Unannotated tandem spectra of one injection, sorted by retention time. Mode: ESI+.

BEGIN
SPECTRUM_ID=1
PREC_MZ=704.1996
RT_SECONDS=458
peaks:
[414.9549, 12]
[495.9228, 13]
[527.1387, 14]
[560.1453, 12]
[566.5552, 11]
[572.1468, 26]
[573.1520, 14]
[590.1443, 11]
[599.3513, 13]
[614.1647, 17]
[628.2022, 13]
[644.0067, 100]
[645.0079, 40]
[704.1980, 16]
END

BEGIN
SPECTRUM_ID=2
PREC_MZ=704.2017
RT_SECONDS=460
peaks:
[294.8914, 10]
[339.9204, 10]
[572.1418, 13]
[602.0095, 14]
[614.1715, 14]
[618.6913, 10]
[622.0110, 15]
[632.1818, 16]
[633.1688, 11]
[644.0073, 100]
[644.1542, 11]
[645.0081, 16]
[648.1698, 10]
[660.1785, 10]
END

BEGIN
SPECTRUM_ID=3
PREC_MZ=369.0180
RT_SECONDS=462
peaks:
[97.9671, 38]
[211.9545, 23]
[302.1464, 28]
[307.0856, 26]
[309.0557, 24]
[310.9899, 40]
[337.0727, 91]
[346.0775, 100]
[347.0759, 23]
[348.0554, 23]
[348.0976, 24]
[348.6534, 27]
[349.0015, 30]
[357.0769, 46]
END

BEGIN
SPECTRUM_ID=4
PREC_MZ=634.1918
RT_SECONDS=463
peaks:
[462.2388, 10]
[489.0507, 9]
[557.1650, 13]
[571.1724, 9]
[574.0309, 9]
[590.1346, 10]
[603.3139, 11]
[613.6673, 11]
[614.1752, 12]
[615.1694, 13]
[616.1713, 100]
[617.1763, 28]
[618.1734, 17]
[619.1598, 9]
END

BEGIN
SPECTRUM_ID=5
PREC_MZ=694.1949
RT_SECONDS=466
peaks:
[543.1335, 4]
[557.1581, 22]
[558.1689, 10]
[614.1750, 7]
[615.1780, 4]
[616.1748, 100]
[617.1770, 49]
[618.1781, 14]
[619.1794, 4]
[650.1254, 4]
[652.1337, 5]
[660.1222, 4]
[670.1532, 5]
[673.1069, 4]
END

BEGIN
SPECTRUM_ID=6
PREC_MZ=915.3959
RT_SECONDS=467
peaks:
[459.2359, 12]
[517.1932, 10]
[607.8147, 11]
[614.1851, 24]
[614.7574, 10]
[616.1724, 100]
[617.1756, 52]
[618.1703, 49]
[635.1799, 11]
[660.1326, 12]
[678.1451, 11]
[712.6165, 13]
[884.6497, 12]
[912.3823, 12]
END

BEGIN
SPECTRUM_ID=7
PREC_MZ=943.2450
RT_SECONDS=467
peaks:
[323.1658, 5]
[447.4604, 4]
[614.1779, 16]
[616.1736, 100]
[616.9651, 4]
[617.1791, 49]
[617.5040, 4]
[618.1767, 14]
[619.1788, 5]
[634.1851, 6]
[701.1106, 4]
[707.1126, 4]
[728.6381, 4]
[752.3138, 4]
END

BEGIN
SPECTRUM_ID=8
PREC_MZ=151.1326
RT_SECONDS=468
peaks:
[107.0721, 4]
[108.0804, 4]
[118.0608, 3]
[120.0808, 14]
[121.0854, 3]
[122.1099, 2]
[132.0019, 2]
[134.0965, 24]
[135.1041, 100]
[136.1058, 11]
[137.1141, 4]
[148.1102, 2]
[151.1306, 27]
END

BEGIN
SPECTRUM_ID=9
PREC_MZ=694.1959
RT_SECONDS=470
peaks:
[184.0736, 8]
[523.1573, 8]
[557.1606, 33]
[558.1642, 19]
[559.1620, 10]
[614.1780, 21]
[616.1766, 100]
[617.1773, 64]
[618.1714, 13]
[635.1472, 7]
[651.1324, 15]
[652.1318, 9]
[660.1410, 10]
[683.1450, 8]
END

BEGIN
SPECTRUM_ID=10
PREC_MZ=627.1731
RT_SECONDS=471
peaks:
[278.2072, 17]
[410.1850, 15]
[521.1335, 20]
[522.1453, 19]
[558.5121, 15]
[560.9558, 15]
[595.1900, 21]
[614.1684, 18]
[616.1793, 61]
[617.1797, 40]
[619.6522, 15]
[624.0375, 100]
[624.3375, 24]
[625.0443, 25]
END

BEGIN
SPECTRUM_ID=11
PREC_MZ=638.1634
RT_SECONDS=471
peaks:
[259.0088, 15]
[365.8691, 15]
[500.1331, 14]
[518.1214, 14]
[538.1526, 16]
[558.1575, 19]
[616.1757, 89]
[617.1833, 32]
[618.1740, 44]
[624.1685, 19]
[635.1510, 100]
[635.6516, 57]
[636.1523, 49]
[638.1597, 28]
END

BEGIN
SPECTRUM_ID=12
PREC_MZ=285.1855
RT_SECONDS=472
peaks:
[107.0875, 11]
[145.1039, 8]
[148.9722, 7]
[192.8871, 9]
[199.0298, 7]
[215.0924, 8]
[220.9014, 9]
[226.0751, 9]
[234.2144, 8]
[243.2265, 8]
[253.1142, 8]
[283.1317, 11]
[283.2657, 7]
[285.1826, 100]
END

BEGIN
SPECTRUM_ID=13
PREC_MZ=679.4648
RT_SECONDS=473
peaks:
[521.1311, 30]
[557.1646, 12]
[579.1456, 18]
[589.6514, 11]
[616.1700, 30]
[617.1773, 80]
[618.1865, 19]
[619.2003, 13]
[622.0347, 11]
[638.1465, 21]
[654.1743, 32]
[655.1769, 13]
[656.1680, 100]
[679.4576, 52]
END

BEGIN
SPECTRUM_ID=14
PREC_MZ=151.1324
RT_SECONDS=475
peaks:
[92.0589, 3]
[94.0613, 4]
[104.0490, 3]
[106.0648, 3]
[120.0786, 10]
[121.0860, 5]
[132.0032, 3]
[134.0964, 52]
[135.1042, 100]
[136.1070, 16]
[137.1095, 2]
[148.0022, 3]
[148.1112, 5]
[151.1316, 27]
END

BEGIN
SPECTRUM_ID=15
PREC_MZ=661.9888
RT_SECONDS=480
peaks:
[224.1402, 13]
[499.1570, 16]
[500.1476, 15]
[557.1676, 23]
[558.1687, 42]
[558.2137, 13]
[559.1671, 13]
[603.0010, 14]
[616.1716, 41]
[617.1750, 71]
[618.1793, 100]
[619.1776, 30]
[641.0061, 12]
[659.9957, 35]
END

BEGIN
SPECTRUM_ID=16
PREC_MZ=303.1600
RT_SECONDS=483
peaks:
[95.0463, 100]
[105.0657, 70]
[147.0401, 77]
[159.0767, 70]
[211.1093, 63]
[212.9437, 74]
[241.2008, 67]
[248.9423, 64]
[250.9121, 71]
[251.1045, 62]
[264.2072, 82]
[272.0279, 63]
[272.1395, 74]
[287.2318, 68]
END

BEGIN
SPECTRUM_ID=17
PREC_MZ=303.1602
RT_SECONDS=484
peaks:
[101.9484, 12]
[110.9963, 15]
[167.0724, 17]
[188.1104, 13]
[190.0205, 14]
[201.1326, 13]
[223.9793, 12]
[255.2145, 11]
[269.9279, 17]
[276.9108, 14]
[285.2788, 12]
[287.2419, 18]
[301.1767, 11]
[303.1577, 100]
END

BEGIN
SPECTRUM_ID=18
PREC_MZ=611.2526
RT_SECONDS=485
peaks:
[162.0584, 8]
[279.1241, 8]
[328.1289, 8]
[371.2254, 9]
[428.7827, 8]
[494.2008, 15]
[495.1385, 8]
[517.1613, 9]
[541.5048, 8]
[555.1683, 100]
[556.1759, 18]
[557.1601, 47]
[575.3953, 9]
[611.2540, 18]
END

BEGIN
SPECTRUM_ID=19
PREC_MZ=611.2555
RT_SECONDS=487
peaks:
[308.1361, 10]
[320.1259, 10]
[469.8689, 11]
[476.1977, 10]
[496.1477, 21]
[498.1505, 13]
[503.0925, 10]
[531.4882, 12]
[541.1455, 13]
[555.1662, 100]
[556.1689, 33]
[557.1617, 35]
[608.4573, 11]
[611.2495, 19]
END

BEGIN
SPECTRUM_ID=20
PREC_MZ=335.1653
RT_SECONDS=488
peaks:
[119.0808, 13]
[149.0572, 15]
[159.1153, 12]
[183.0920, 12]
[201.9322, 13]
[203.0962, 17]
[213.9904, 13]
[229.1948, 13]
[276.3315, 13]
[293.9011, 12]
[316.1350, 12]
[319.2231, 15]
[333.2353, 22]
[335.1628, 100]
END

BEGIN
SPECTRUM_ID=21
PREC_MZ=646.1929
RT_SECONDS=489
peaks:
[375.1122, 3]
[422.1328, 3]
[528.9770, 3]
[544.1451, 4]
[572.1728, 3]
[603.1676, 4]
[617.1478, 3]
[617.1824, 5]
[631.1678, 7]
[632.1657, 3]
[635.6814, 4]
[643.1999, 3]
[644.0106, 100]
[644.6088, 3]
END

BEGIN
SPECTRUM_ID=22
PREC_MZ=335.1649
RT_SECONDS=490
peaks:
[99.0832, 57]
[107.0833, 60]
[119.0895, 52]
[134.9970, 57]
[136.0767, 55]
[173.1303, 91]
[241.1575, 52]
[246.0622, 70]
[249.9232, 100]
[258.9415, 65]
[281.9408, 55]
[287.1453, 56]
[317.2097, 67]
[320.2423, 59]
END

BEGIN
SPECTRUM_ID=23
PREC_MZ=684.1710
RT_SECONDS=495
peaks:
[521.1356, 27]
[522.1395, 14]
[543.1642, 11]
[617.1769, 22]
[618.1669, 13]
[631.1576, 12]
[638.1517, 19]
[644.0193, 13]
[646.1853, 23]
[654.1658, 26]
[656.1628, 100]
[657.1680, 44]
[658.1716, 13]
[684.1626, 21]
END

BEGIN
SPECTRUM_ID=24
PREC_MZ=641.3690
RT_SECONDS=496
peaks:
[96.9906, 10]
[325.0612, 10]
[399.3070, 8]
[411.1852, 9]
[414.2296, 8]
[465.3305, 23]
[485.2206, 9]
[551.4656, 11]
[558.9261, 8]
[600.1848, 8]
[616.1666, 10]
[638.4091, 8]
[639.3517, 9]
[641.3632, 100]
END

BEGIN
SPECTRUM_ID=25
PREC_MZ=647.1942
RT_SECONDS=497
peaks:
[331.2149, 9]
[467.9428, 8]
[530.1678, 10]
[545.1500, 9]
[557.3886, 8]
[589.1440, 9]
[603.1658, 14]
[604.1700, 15]
[631.1603, 41]
[633.1531, 9]
[644.0088, 100]
[644.2006, 8]
[645.0135, 43]
[647.1906, 24]
END

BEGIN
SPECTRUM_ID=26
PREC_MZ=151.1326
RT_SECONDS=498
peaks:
[118.0636, 2]
[120.0798, 10]
[134.0968, 29]
[135.1042, 100]
[136.1074, 14]
[148.9771, 2]
[149.1186, 3]
[151.1313, 16]
END

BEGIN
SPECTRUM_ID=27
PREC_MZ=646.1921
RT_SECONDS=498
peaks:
[424.9302, 5]
[532.1641, 4]
[539.1365, 4]
[603.1692, 6]
[604.1641, 6]
[615.1670, 5]
[624.6907, 4]
[628.1574, 5]
[630.6588, 5]
[631.1528, 10]
[644.0081, 100]
[644.1418, 9]
[644.1991, 5]
[644.3362, 5]
END

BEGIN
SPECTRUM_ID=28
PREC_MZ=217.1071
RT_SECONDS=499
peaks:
[126.9691, 12]
[145.0631, 12]
[154.9085, 11]
[159.1129, 10]
[171.0756, 15]
[174.9919, 12]
[175.0841, 11]
[176.0965, 12]
[185.0983, 11]
[193.9971, 14]
[196.1234, 10]
[205.1035, 13]
[206.1108, 11]
[217.1041, 100]
END

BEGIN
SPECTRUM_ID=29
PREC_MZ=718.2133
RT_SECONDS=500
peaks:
[444.0319, 11]
[573.1674, 13]
[597.1998, 11]
[599.1697, 13]
[603.1635, 12]
[630.1632, 14]
[631.1693, 25]
[632.1631, 62]
[633.1717, 39]
[644.0063, 16]
[658.1876, 100]
[658.6200, 13]
[659.1883, 25]
[674.1757, 15]
END

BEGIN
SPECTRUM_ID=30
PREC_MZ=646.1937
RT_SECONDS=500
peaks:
[223.0244, 3]
[325.0325, 3]
[329.2033, 3]
[337.0989, 6]
[544.1508, 6]
[558.6722, 4]
[603.1646, 7]
[604.1661, 8]
[611.7119, 4]
[614.1779, 4]
[631.1586, 12]
[632.1583, 7]
[643.2456, 4]
[644.0078, 100]
END

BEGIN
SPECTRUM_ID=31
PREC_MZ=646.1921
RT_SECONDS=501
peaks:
[149.0628, 5]
[150.0649, 4]
[329.2090, 9]
[337.1041, 100]
[338.1102, 6]
[411.9201, 4]
[512.9612, 4]
[544.1558, 6]
[572.1345, 5]
[603.1663, 10]
[631.1508, 5]
[641.1980, 4]
[644.0119, 40]
[646.1880, 33]
END

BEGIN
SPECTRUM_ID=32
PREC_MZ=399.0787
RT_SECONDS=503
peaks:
[105.0342, 33]
[116.9771, 26]
[149.0597, 100]
[160.9899, 73]
[179.0016, 59]
[197.0134, 66]
[204.9012, 26]
[249.0417, 30]
[285.0571, 68]
[304.1805, 28]
[369.7928, 26]
[371.0866, 34]
[388.0103, 29]
[393.9918, 27]
END

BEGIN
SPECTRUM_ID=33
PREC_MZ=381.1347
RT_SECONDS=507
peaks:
[95.0948, 16]
[111.0341, 16]
[121.0981, 14]
[274.0008, 15]
[280.9358, 17]
[294.9323, 14]
[313.2051, 18]
[331.0373, 17]
[331.6568, 17]
[341.2082, 17]
[353.9763, 19]
[367.0996, 19]
[379.1702, 15]
[381.1304, 100]
END

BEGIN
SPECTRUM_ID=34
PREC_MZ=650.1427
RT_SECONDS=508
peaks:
[167.1135, 11]
[199.0185, 12]
[337.1025, 100]
[338.1078, 41]
[342.2137, 11]
[373.2335, 12]
[554.0949, 13]
[555.1453, 16]
[592.1334, 13]
[609.4297, 12]
[640.1548, 12]
[647.1702, 16]
[647.2012, 16]
[648.1835, 14]
END

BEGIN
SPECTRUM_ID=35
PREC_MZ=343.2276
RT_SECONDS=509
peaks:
[105.0318, 10]
[109.0467, 10]
[135.1219, 9]
[136.1161, 10]
[166.0784, 10]
[232.9308, 11]
[276.9406, 10]
[277.1129, 10]
[314.0966, 9]
[319.9364, 11]
[323.2159, 19]
[341.2074, 31]
[341.2683, 12]
[343.2229, 100]
END

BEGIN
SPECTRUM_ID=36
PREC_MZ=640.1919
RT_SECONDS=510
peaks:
[232.1388, 32]
[285.1915, 29]
[313.1803, 30]
[337.1071, 49]
[351.0879, 26]
[449.1374, 26]
[458.1602, 32]
[476.1768, 100]
[478.1839, 46]
[494.1881, 49]
[576.7520, 40]
[607.4810, 26]
[609.2402, 34]
[622.0339, 26]
END

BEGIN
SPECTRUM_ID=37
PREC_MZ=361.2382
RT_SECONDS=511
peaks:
[101.9504, 18]
[130.8874, 17]
[133.0984, 14]
[213.1645, 16]
[217.1169, 17]
[242.8759, 15]
[255.9527, 17]
[270.8574, 16]
[273.0300, 15]
[323.1981, 15]
[351.0694, 15]
[355.0669, 15]
[359.2197, 38]
[361.2346, 100]
END

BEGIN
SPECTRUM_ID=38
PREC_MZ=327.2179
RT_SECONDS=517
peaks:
[97.0630, 15]
[137.0557, 15]
[153.1277, 13]
[167.0672, 12]
[167.1418, 16]
[189.0478, 14]
[198.9118, 12]
[258.0614, 13]
[267.0647, 12]
[278.9445, 15]
[285.2841, 42]
[289.2149, 12]
[305.9531, 14]
[327.2130, 100]
END

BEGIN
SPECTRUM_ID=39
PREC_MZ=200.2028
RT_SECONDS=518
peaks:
[101.9484, 9]
[115.9580, 5]
[128.9486, 15]
[132.9675, 5]
[134.0161, 6]
[149.0985, 7]
[158.9723, 7]
[160.9507, 7]
[174.9577, 6]
[176.9686, 7]
[196.1011, 6]
[197.1028, 8]
[198.1268, 7]
[200.1998, 100]
END

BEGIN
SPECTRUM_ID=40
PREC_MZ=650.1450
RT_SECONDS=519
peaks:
[152.0682, 14]
[348.1223, 15]
[554.1654, 14]
[555.1445, 29]
[556.1466, 20]
[559.9899, 17]
[585.8591, 17]
[591.1181, 18]
[593.1318, 17]
[614.1614, 36]
[616.1891, 14]
[633.1852, 16]
[640.1702, 15]
[650.1401, 100]
END

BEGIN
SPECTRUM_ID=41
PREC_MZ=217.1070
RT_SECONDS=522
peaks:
[123.0574, 14]
[131.0878, 11]
[132.0397, 12]
[149.1180, 12]
[165.0234, 13]
[167.0775, 13]
[167.9740, 12]
[174.1294, 10]
[179.0829, 11]
[196.1234, 14]
[198.1100, 14]
[207.1149, 13]
[215.1154, 14]
[217.1033, 100]
END

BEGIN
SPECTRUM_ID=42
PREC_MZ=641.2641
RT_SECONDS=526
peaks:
[115.9633, 24]
[329.0633, 26]
[344.1741, 46]
[358.1974, 22]
[370.1523, 48]
[377.3240, 22]
[386.1797, 39]
[387.1825, 24]
[412.1565, 100]
[430.1721, 96]
[431.1835, 41]
[526.5356, 22]
[609.3316, 27]
[641.2646, 79]
END

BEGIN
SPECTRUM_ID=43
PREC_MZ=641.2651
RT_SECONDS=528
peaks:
[295.1716, 26]
[315.1662, 24]
[344.1720, 50]
[345.1875, 31]
[370.1472, 29]
[371.1611, 46]
[400.3693, 28]
[412.1652, 43]
[423.0369, 26]
[430.1771, 100]
[431.1849, 30]
[538.8360, 25]
[606.1426, 35]
[641.2616, 49]
END

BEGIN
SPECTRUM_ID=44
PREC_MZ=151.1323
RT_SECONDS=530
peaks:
[120.0812, 6]
[121.0853, 2]
[122.0951, 2]
[134.0971, 33]
[135.1044, 100]
[136.1077, 16]
[148.1145, 3]
[151.1308, 21]
END

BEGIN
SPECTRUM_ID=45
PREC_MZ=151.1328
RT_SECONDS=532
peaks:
[107.0712, 4]
[120.0809, 7]
[121.0835, 5]
[122.0549, 2]
[122.0947, 2]
[123.0154, 2]
[132.0050, 2]
[134.0971, 25]
[135.1044, 100]
[136.1073, 15]
[151.1311, 26]
END

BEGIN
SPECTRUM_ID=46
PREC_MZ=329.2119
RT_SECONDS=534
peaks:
[113.9661, 15]
[121.9538, 15]
[136.9300, 14]
[137.9566, 18]
[197.8999, 16]
[212.9001, 14]
[240.9999, 15]
[254.9031, 14]
[286.2848, 25]
[289.1552, 100]
[307.1693, 23]
[311.1631, 14]
[327.2309, 18]
[329.2077, 44]
END

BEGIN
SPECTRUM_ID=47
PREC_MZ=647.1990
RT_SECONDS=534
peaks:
[164.1528, 7]
[316.2023, 6]
[335.8452, 7]
[421.4870, 7]
[590.1676, 9]
[601.5604, 8]
[614.1833, 7]
[624.6408, 7]
[625.1732, 6]
[634.1771, 7]
[640.6839, 7]
[644.0099, 100]
[644.1846, 11]
[645.0176, 28]
END

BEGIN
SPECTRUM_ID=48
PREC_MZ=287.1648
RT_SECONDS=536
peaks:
[121.1033, 12]
[158.0953, 12]
[171.0815, 13]
[173.1340, 11]
[185.0963, 11]
[186.9414, 12]
[191.9678, 11]
[216.9644, 13]
[232.0994, 11]
[255.9464, 11]
[263.1796, 11]
[277.1560, 11]
[285.2224, 11]
[287.1605, 100]
END

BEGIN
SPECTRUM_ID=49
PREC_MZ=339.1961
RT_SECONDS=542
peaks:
[135.0063, 13]
[195.0630, 12]
[201.0734, 14]
[205.0750, 16]
[220.9665, 15]
[258.9351, 12]
[267.0421, 12]
[299.2110, 20]
[300.1055, 13]
[307.1484, 12]
[337.0987, 27]
[337.1866, 13]
[337.2335, 11]
[339.1944, 100]
END

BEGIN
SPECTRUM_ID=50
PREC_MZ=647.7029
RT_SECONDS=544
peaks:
[290.0312, 14]
[337.9713, 11]
[343.2236, 21]
[358.2390, 11]
[416.7772, 10]
[446.9512, 11]
[569.8523, 11]
[603.1690, 10]
[617.1884, 11]
[620.1774, 11]
[637.6852, 11]
[644.0087, 100]
[645.0150, 37]
[646.0159, 13]
END

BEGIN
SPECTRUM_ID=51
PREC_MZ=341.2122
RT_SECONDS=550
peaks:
[138.9448, 88]
[149.0645, 73]
[184.0763, 81]
[192.9120, 81]
[236.0668, 74]
[256.9534, 65]
[280.9759, 100]
[282.1848, 68]
[290.1093, 65]
[294.9700, 69]
[298.1504, 90]
[299.1030, 69]
[339.1939, 88]
[339.2834, 78]
END

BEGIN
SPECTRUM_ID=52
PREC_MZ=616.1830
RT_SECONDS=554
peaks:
[300.2363, 3]
[483.1840, 3]
[497.1342, 3]
[498.1492, 11]
[500.1601, 3]
[529.6636, 3]
[555.1611, 7]
[557.1619, 59]
[558.1648, 24]
[559.1713, 8]
[566.1902, 3]
[602.1459, 3]
[614.1821, 10]
[616.1761, 100]
END

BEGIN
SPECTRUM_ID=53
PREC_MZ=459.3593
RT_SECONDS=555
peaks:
[118.9180, 5]
[161.1274, 5]
[170.1267, 5]
[294.9391, 5]
[381.7321, 6]
[401.2427, 8]
[418.3344, 6]
[419.2529, 18]
[423.3233, 5]
[428.3170, 6]
[438.7633, 5]
[453.2164, 6]
[457.1354, 5]
[459.3529, 100]
END

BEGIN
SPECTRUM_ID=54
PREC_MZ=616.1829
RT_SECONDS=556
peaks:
[135.0062, 6]
[318.9117, 6]
[423.2227, 5]
[434.4055, 6]
[496.1886, 7]
[498.1580, 8]
[499.1556, 6]
[555.1703, 8]
[557.1625, 100]
[558.1646, 32]
[559.1646, 9]
[584.1309, 6]
[593.8436, 5]
[614.1718, 6]
END

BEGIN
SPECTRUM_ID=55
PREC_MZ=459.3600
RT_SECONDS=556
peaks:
[105.0399, 5]
[136.9334, 7]
[210.1158, 5]
[223.9257, 5]
[237.9939, 4]
[261.1848, 6]
[399.0560, 4]
[401.2395, 10]
[419.2555, 15]
[420.2580, 5]
[426.7083, 5]
[429.1001, 5]
[457.2589, 6]
[459.3566, 100]
END

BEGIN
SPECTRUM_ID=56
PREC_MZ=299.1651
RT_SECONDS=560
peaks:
[95.0890, 74]
[161.1248, 52]
[177.1652, 53]
[181.9868, 58]
[236.9236, 100]
[239.1345, 57]
[241.1636, 65]
[241.9276, 57]
[251.9376, 69]
[255.2335, 52]
[257.2480, 59]
[259.0182, 62]
[267.0940, 71]
[282.9038, 73]
END

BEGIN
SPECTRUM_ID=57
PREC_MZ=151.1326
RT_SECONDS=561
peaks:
[120.0800, 11]
[122.0961, 5]
[134.0957, 30]
[135.1041, 100]
[136.1069, 12]
[149.1192, 2]
[151.1317, 32]
END

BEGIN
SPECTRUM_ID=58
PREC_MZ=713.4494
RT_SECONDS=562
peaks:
[204.8926, 9]
[312.1562, 11]
[343.2195, 10]
[392.3028, 10]
[409.9028, 11]
[436.0331, 13]
[508.4409, 10]
[537.7693, 10]
[539.1825, 9]
[590.1780, 12]
[602.0289, 12]
[684.1125, 10]
[703.1963, 9]
[713.4438, 100]
END

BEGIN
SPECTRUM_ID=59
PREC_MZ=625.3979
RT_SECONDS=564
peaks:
[289.9440, 5]
[351.9605, 8]
[393.9692, 8]
[413.9775, 8]
[415.9759, 6]
[455.9810, 5]
[477.9929, 8]
[540.0046, 11]
[541.0061, 5]
[558.0206, 6]
[559.0190, 6]
[622.0285, 100]
[623.0330, 47]
[625.3925, 12]
END

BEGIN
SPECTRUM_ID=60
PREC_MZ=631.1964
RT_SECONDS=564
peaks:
[327.1922, 36]
[343.1789, 33]
[456.0893, 31]
[469.9120, 31]
[498.1320, 46]
[504.7678, 33]
[567.6686, 35]
[571.1726, 76]
[572.1752, 59]
[573.1442, 44]
[619.1565, 32]
[628.1912, 36]
[629.1820, 53]
[631.1938, 100]
END

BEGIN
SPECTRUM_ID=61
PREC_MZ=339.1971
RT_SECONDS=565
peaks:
[93.0756, 49]
[135.1149, 41]
[176.1072, 33]
[177.1678, 32]
[215.9044, 50]
[234.9916, 34]
[243.8848, 33]
[247.1277, 39]
[294.7272, 46]
[299.1580, 34]
[300.1674, 37]
[319.0040, 32]
[337.1050, 100]
[337.1731, 38]
END

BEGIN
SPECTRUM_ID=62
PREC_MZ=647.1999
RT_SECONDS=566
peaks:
[325.2191, 16]
[341.2143, 10]
[343.2147, 15]
[344.2306, 11]
[345.2368, 20]
[392.2832, 11]
[537.6633, 12]
[564.2932, 12]
[610.9834, 13]
[631.1656, 12]
[634.1971, 10]
[644.0088, 100]
[645.0144, 45]
[647.1947, 32]
END

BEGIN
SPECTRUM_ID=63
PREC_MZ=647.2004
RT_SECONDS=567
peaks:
[96.0872, 11]
[295.0794, 11]
[341.2031, 13]
[343.2246, 13]
[511.6507, 11]
[604.1747, 11]
[612.0367, 12]
[624.1636, 14]
[633.1674, 19]
[639.2190, 14]
[640.1731, 11]
[644.0098, 100]
[645.0135, 58]
[645.2004, 11]
END

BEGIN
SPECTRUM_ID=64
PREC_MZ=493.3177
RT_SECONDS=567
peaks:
[149.9479, 84]
[171.0600, 65]
[173.0808, 69]
[186.0825, 82]
[191.1745, 100]
[259.7524, 66]
[270.1242, 82]
[303.1367, 81]
[317.1763, 72]
[349.1070, 74]
[360.8200, 88]
[363.8392, 76]
[388.8890, 80]
[453.1913, 82]
END

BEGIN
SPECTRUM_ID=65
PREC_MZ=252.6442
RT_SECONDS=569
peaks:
[118.9212, 54]
[136.9308, 100]
[154.9423, 29]
[158.9321, 18]
[165.9040, 18]
[169.0176, 19]
[172.9565, 16]
[178.9977, 16]
[179.9122, 21]
[180.0991, 29]
[190.9682, 23]
[192.9534, 18]
[203.1333, 18]
[239.9075, 22]
END

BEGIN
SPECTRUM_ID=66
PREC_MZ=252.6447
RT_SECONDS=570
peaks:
[102.9273, 14]
[118.9206, 35]
[121.0960, 11]
[127.1151, 12]
[136.9320, 100]
[154.9407, 66]
[172.9516, 29]
[191.1802, 18]
[192.1800, 13]
[197.9895, 12]
[210.9621, 21]
[214.7655, 12]
[228.9779, 14]
[250.1813, 18]
END

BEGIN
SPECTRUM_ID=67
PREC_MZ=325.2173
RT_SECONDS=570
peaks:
[131.0878, 8]
[145.1039, 9]
[167.1444, 9]
[223.1105, 7]
[252.0798, 10]
[252.9115, 7]
[283.9929, 7]
[285.2742, 10]
[285.3326, 9]
[286.2881, 8]
[299.8882, 7]
[312.1281, 11]
[318.9153, 7]
[325.2130, 100]
END

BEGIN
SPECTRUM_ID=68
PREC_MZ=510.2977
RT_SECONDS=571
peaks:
[104.1078, 15]
[167.9826, 24]
[170.1112, 14]
[184.0750, 29]
[214.9878, 23]
[216.9869, 33]
[309.9099, 13]
[425.2214, 14]
[430.1396, 16]
[449.2434, 49]
[485.2607, 18]
[492.3016, 16]
[492.3515, 14]
[510.2918, 100]
END

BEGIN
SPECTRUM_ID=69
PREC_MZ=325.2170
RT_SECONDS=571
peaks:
[105.0359, 63]
[190.8499, 49]
[233.8947, 45]
[269.0948, 57]
[269.2320, 46]
[281.1927, 46]
[285.2792, 96]
[286.2882, 48]
[307.9930, 50]
[309.1400, 52]
[312.9444, 53]
[319.2886, 61]
[323.1265, 46]
[323.2025, 100]
END

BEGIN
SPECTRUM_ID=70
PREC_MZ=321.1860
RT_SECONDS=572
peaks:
[105.0665, 45]
[179.0963, 42]
[183.0759, 44]
[188.1487, 45]
[220.1803, 47]
[222.0861, 45]
[230.9033, 50]
[237.0585, 47]
[243.2296, 51]
[267.1331, 53]
[277.0897, 45]
[279.2372, 48]
[299.9951, 59]
[303.2253, 100]
END

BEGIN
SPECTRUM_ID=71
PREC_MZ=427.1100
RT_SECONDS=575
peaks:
[105.0340, 20]
[160.9951, 9]
[163.0756, 15]
[179.0017, 11]
[185.1389, 10]
[197.0127, 13]
[199.0354, 8]
[215.0203, 16]
[237.0512, 8]
[270.1994, 9]
[331.2076, 9]
[365.1324, 16]
[425.2625, 9]
[427.1061, 100]
END

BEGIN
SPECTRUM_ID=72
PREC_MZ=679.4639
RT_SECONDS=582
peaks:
[335.2220, 8]
[337.0959, 9]
[342.2287, 8]
[365.1342, 100]
[366.1396, 8]
[371.1490, 9]
[435.1362, 11]
[525.3220, 9]
[614.6442, 10]
[618.1602, 11]
[654.6678, 9]
[666.4114, 11]
[667.2131, 8]
[679.4561, 18]
END

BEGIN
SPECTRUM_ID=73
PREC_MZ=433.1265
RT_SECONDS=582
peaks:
[98.9803, 9]
[132.9286, 8]
[160.9886, 10]
[161.0947, 10]
[162.0687, 10]
[163.0710, 8]
[270.2290, 9]
[284.9262, 10]
[294.8915, 9]
[301.0993, 10]
[352.8840, 11]
[365.1337, 100]
[366.1373, 19]
[412.6920, 9]
END

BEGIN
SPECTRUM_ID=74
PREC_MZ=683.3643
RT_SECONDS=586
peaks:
[227.8741, 10]
[341.2083, 100]
[342.2088, 43]
[344.2348, 9]
[365.1371, 86]
[366.1416, 28]
[367.1418, 8]
[499.9998, 8]
[536.1741, 9]
[590.7684, 8]
[644.2283, 10]
[651.5247, 9]
[656.1655, 15]
[657.1642, 8]
END

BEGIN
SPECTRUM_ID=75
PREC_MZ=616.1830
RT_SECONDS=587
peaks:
[176.0413, 4]
[283.1887, 5]
[307.9408, 4]
[415.1294, 4]
[498.1502, 10]
[555.1625, 4]
[556.1691, 7]
[557.1642, 76]
[558.1674, 30]
[559.1637, 7]
[569.9570, 4]
[602.0176, 4]
[614.1770, 9]
[616.1743, 100]
END

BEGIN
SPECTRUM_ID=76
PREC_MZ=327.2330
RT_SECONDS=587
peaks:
[161.0997, 18]
[179.9977, 24]
[185.1119, 19]
[199.0383, 38]
[248.8925, 18]
[250.1814, 20]
[262.9247, 24]
[280.9426, 18]
[285.2841, 21]
[287.8799, 18]
[306.0752, 21]
[312.1247, 25]
[325.1757, 45]
[325.2108, 100]
END

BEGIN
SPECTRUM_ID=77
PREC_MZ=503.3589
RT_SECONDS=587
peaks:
[280.8859, 12]
[286.0897, 12]
[315.1523, 12]
[319.8758, 13]
[332.0123, 13]
[409.9192, 14]
[412.0858, 12]
[424.4546, 11]
[433.1209, 18]
[435.2192, 12]
[436.7775, 13]
[453.4160, 12]
[501.5095, 14]
[503.3565, 100]
END

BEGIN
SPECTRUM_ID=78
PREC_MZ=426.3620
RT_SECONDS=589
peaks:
[146.0933, 10]
[146.9316, 13]
[154.9457, 12]
[319.1871, 16]
[320.1961, 17]
[327.0412, 12]
[331.3997, 12]
[332.2137, 11]
[332.8940, 11]
[337.2063, 31]
[338.2149, 14]
[356.2245, 14]
[367.2855, 10]
[426.3575, 100]
END

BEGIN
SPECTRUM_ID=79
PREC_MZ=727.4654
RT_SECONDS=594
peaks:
[154.9952, 13]
[287.1306, 17]
[306.8939, 14]
[364.9485, 18]
[369.1540, 15]
[496.2287, 16]
[522.8660, 13]
[535.1376, 17]
[546.1600, 16]
[604.7227, 14]
[638.7260, 13]
[644.0382, 14]
[676.1461, 17]
[727.4584, 100]
END

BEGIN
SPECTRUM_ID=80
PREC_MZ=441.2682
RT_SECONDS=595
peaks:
[122.0703, 9]
[199.0916, 20]
[282.1246, 11]
[286.9620, 10]
[287.1441, 9]
[311.1725, 11]
[337.1997, 9]
[352.3196, 10]
[370.7847, 11]
[376.7792, 12]
[376.9995, 11]
[408.7353, 12]
[439.7521, 12]
[441.2632, 100]
END

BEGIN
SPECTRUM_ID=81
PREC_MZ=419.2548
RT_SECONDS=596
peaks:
[133.0869, 12]
[151.1150, 12]
[190.9544, 11]
[261.8962, 14]
[278.9081, 13]
[296.8872, 16]
[319.2211, 12]
[329.0706, 15]
[342.1145, 12]
[373.1260, 15]
[376.0610, 14]
[399.2314, 13]
[416.7650, 14]
[419.2518, 100]
END

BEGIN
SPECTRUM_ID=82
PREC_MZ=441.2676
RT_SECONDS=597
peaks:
[174.0297, 14]
[228.1596, 13]
[300.9196, 16]
[303.2302, 14]
[313.8886, 14]
[343.2344, 14]
[343.8246, 13]
[359.1925, 13]
[361.3797, 14]
[377.0960, 13]
[438.2593, 13]
[439.2598, 13]
[439.7521, 16]
[441.2615, 100]
END

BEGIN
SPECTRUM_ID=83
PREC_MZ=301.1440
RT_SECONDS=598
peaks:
[123.0817, 11]
[125.0012, 11]
[135.0780, 12]
[157.1059, 12]
[159.0476, 12]
[217.1198, 14]
[243.1458, 11]
[255.2051, 11]
[259.1700, 23]
[260.8610, 11]
[277.9750, 14]
[282.1949, 12]
[299.2029, 16]
[301.1395, 100]
END

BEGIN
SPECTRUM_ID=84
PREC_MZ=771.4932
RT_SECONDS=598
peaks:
[226.9617, 4]
[328.8432, 4]
[365.1425, 4]
[377.9120, 4]
[522.7979, 4]
[558.1783, 4]
[644.0208, 5]
[648.0850, 4]
[656.1911, 4]
[672.3531, 4]
[704.1997, 3]
[710.8484, 4]
[714.1048, 4]
[771.4828, 100]
END

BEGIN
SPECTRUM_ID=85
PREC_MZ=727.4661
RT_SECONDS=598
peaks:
[212.9583, 4]
[284.0701, 4]
[424.9261, 4]
[439.7730, 4]
[442.9079, 5]
[500.7969, 5]
[514.9824, 5]
[557.1632, 5]
[575.6534, 4]
[590.9232, 4]
[644.0231, 5]
[699.2758, 4]
[725.6275, 4]
[727.4562, 100]
END

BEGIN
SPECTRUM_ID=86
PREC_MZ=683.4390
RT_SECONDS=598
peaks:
[233.9861, 5]
[243.1138, 6]
[264.9097, 5]
[365.1433, 13]
[399.9156, 5]
[521.1298, 8]
[579.1300, 6]
[597.3116, 5]
[639.1479, 9]
[644.2352, 5]
[654.1772, 5]
[656.1679, 7]
[681.4724, 7]
[683.4326, 100]
END

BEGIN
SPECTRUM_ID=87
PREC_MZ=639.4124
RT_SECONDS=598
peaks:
[251.0099, 6]
[310.0362, 7]
[317.1692, 8]
[337.1081, 15]
[365.1387, 6]
[369.2688, 7]
[383.9480, 7]
[429.2364, 6]
[489.2137, 6]
[526.1523, 6]
[553.2945, 10]
[600.3311, 6]
[631.8740, 7]
[639.4067, 100]
END

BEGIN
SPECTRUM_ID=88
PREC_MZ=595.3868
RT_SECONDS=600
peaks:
[147.1150, 7]
[148.0797, 6]
[183.0975, 7]
[199.0833, 6]
[200.1067, 9]
[236.9422, 6]
[283.8620, 6]
[293.1716, 9]
[327.2291, 11]
[343.1129, 7]
[380.8076, 7]
[405.8838, 7]
[460.0126, 7]
[595.3795, 100]
END

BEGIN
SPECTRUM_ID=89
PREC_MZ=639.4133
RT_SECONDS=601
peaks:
[184.0719, 4]
[199.0912, 4]
[311.2569, 4]
[323.2053, 4]
[327.2333, 10]
[328.2344, 8]
[329.1971, 4]
[337.1027, 5]
[338.1031, 6]
[390.0870, 4]
[553.2921, 7]
[568.5136, 4]
[618.6522, 4]
[639.4039, 100]
END

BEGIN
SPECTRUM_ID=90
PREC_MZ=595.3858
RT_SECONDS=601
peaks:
[111.0468, 6]
[136.9208, 6]
[233.0069, 7]
[252.1306, 6]
[305.1602, 6]
[327.2294, 29]
[328.2313, 7]
[343.1240, 6]
[372.2080, 7]
[463.7465, 6]
[465.9090, 7]
[532.7787, 6]
[539.8856, 6]
[595.3784, 100]
END

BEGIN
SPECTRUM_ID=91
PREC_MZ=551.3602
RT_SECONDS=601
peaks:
[111.0426, 83]
[141.0477, 81]
[199.0973, 70]
[327.2257, 82]
[331.1752, 78]
[344.9327, 100]
[351.3156, 84]
[356.8242, 82]
[359.0305, 75]
[375.2435, 71]
[387.2817, 84]
[407.1759, 83]
[465.9433, 71]
[485.1375, 87]
END

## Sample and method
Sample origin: Streptococcus vestibularis
Acquired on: maXis
Sample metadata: material: biofilm extract
Project: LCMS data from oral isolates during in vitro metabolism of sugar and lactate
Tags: oral bacteria
